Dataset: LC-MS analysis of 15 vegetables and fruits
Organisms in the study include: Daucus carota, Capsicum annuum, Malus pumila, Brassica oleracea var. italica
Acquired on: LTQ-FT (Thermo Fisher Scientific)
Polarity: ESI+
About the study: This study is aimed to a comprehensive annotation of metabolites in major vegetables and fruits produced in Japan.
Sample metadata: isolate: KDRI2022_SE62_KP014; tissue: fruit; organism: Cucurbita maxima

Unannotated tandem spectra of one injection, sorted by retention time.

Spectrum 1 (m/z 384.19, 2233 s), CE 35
LARGE: m/z 348.96, 366.18, 366.82
SMALL: m/z 163.11, 204.68, 288.97, 307.03, 338.37, 371.55, 377.46

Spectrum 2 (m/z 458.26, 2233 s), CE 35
LARGE: m/z 335.36, 345.40, 398.28, 426.40, 440.13, 448.95
SMALL: m/z 202.18, 326.11, 327.20, 441.05

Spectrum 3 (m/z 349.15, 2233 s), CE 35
LARGE: m/z 126.93, 186.87, 247.02, 270.97, 289.00, 303.02, 331.07
SMALL: m/z 144.86, 201.97, 285.10

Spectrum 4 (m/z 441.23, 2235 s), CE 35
LARGE: m/z 128.97, 146.69, 258.82, 278.84, 294.87, 308.63, 367.66, 405.75, 423.14, 423.75

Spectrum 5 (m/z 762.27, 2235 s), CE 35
LARGE: m/z 367.24, 496.15
SMALL: m/z 264.27, 421.33, 600.00, 738.64

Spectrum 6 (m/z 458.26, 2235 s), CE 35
LARGE: m/z 295.14, 327.24, 414.51, 440.15, 441.10
SMALL: m/z 250.80, 276.85, 297.04, 300.36, 413.81

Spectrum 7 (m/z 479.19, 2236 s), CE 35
LARGE: m/z 255.22, 271.29, 333.76, 347.13, 412.44, 418.79, 433.31, 461.39, 462.59, 469.68

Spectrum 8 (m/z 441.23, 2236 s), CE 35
LARGE: m/z 199.10, 216.85, 229.14, 234.99, 280.20, 320.90, 340.79, 384.74, 413.21, 424.41

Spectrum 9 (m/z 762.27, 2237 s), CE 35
LARGE: m/z 496.18
SMALL: m/z 367.22

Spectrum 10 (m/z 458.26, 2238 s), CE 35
LARGE: m/z 207.17, 295.16, 327.04, 363.82, 384.30, 392.35, 395.62, 440.13, 441.09, 444.95

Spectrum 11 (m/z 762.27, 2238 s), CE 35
LARGE: m/z 368.27, 496.18, 497.17
SMALL: m/z 367.27, 498.91, 616.41, 668.18, 699.75, 706.25, 745.25

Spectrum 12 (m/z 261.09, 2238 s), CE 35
LARGE: m/z 144.98, 187.97, 216.95
SMALL: m/z 200.07, 215.03, 243.05
